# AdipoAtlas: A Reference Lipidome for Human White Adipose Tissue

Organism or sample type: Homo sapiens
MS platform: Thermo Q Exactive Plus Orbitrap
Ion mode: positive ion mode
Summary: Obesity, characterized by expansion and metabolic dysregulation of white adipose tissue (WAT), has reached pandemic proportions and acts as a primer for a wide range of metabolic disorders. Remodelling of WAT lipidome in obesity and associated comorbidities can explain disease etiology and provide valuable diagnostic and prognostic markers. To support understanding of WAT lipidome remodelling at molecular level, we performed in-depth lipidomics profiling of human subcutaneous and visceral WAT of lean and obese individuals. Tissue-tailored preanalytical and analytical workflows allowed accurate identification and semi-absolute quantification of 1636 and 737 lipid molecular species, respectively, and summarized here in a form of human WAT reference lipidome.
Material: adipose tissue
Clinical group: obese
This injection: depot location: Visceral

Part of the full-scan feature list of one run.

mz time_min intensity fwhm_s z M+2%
199.039 14.33 2.6e6 3 - -
177.055 14.33 1.0e6 42 - -
158.978 14.33 1.0e6 7 - -
218.010 14.33 3.3e5 22 - -
198.997 14.36 2.6e5 10 - -
218.010 14.37 3.1e5 3 - -
165.114 14.38 2.4e6 10 - -
180.125 14.38 9.7e5 4 - -
194.140 14.38 8.7e5 7 1 -
179.129 14.38 8.1e5 5 1 -
206.140 14.38 7.8e5 5 1 -
167.093 14.38 5.7e5 9 - -
232.120 14.38 5.3e5 393 - -
208.156 14.38 4.9e5 4 - -
218.140 14.38 4.6e5 4 - -
169.145 14.38 4.2e5 9 - -
168.113 14.38 3.3e5 3 - -
183.124 14.38 3.2e5 4 - -
221.151 14.38 3.1e5 4 - -
220.156 14.38 3.0e5 2 - -
196.156 14.38 2.7e5 7 - -
235.167 14.38 2.5e5 3 - -
166.134 14.38 2.2e5 3 - -
199.039 14.40 2.3e6 4 - -
223.097 14.43 5.3e5 7 - -
161.968 14.46 1.2e6 33 - -
218.010 14.46 2.8e5 8 - -
199.039 14.48 2.6e6 5 - -
210.059 14.48 1.0e6 15 - -
201.002 14.48 2.0e5 3 - -
158.978 14.49 1.0e6 8 - -
162.969 14.50 1.4e6 22 - -
198.997 14.50 2.5e5 17 - -
165.114 14.51 1.5e6 3 - -
276.196 14.52 2.3e5 20 - -
153.114 14.53 2.0e6 5 - -
214.085 14.56 4.7e5 17 - -
152.101 14.56 2.4e5 12 1 -
199.039 14.57 2.5e6 6 - -
210.059 14.57 9.5e5 14 - -
218.010 14.58 2.8e5 5 - -
201.002 14.58 2.2e5 2 - -
153.114 14.60 1.7e6 6 - -
201.002 14.63 2.0e5 4 - -
218.010 14.67 2.8e5 5 - -
181.145 14.68 3.5e5 7 - -
193.145 14.68 2.1e5 5 - -
158.154 14.69 1.3e6 5 - -
165.114 14.71 2.4e6 15 - -
178.109 14.71 1.8e6 10 - -
204.125 14.71 9.8e5 14 - -
218.140 14.71 3.9e5 8 - -
208.119 14.71 3.5e5 15 - -
152.101 14.71 3.5e5 4 - -
203.104 14.71 3.4e5 5 - -
215.035 14.71 2.5e5 4 - -
214.109 14.71 2.4e5 8 - -
213.020 14.71 2.1e5 3 - -
199.039 14.72 2.5e6 11 - -
218.010 14.73 3.1e5 8 - -
214.085 14.75 5.4e5 11 - -
177.981 14.78 2.3e6 59 - -
162.969 14.78 1.3e6 3 - -
199.039 14.81 2.4e6 5 - -
214.085 14.83 5.7e5 10 - -
153.114 14.87 2.4e6 5 - -
196.156 14.88 2.5e5 8 - -
235.167 14.88 2.1e5 8 - -
158.154 14.89 1.3e6 12 - -
152.101 14.91 2.4e5 13 - -
176.023 14.94 9.9e5 12 - -
153.114 14.95 2.0e6 5 - -
199.039 14.98 2.5e6 9 - -
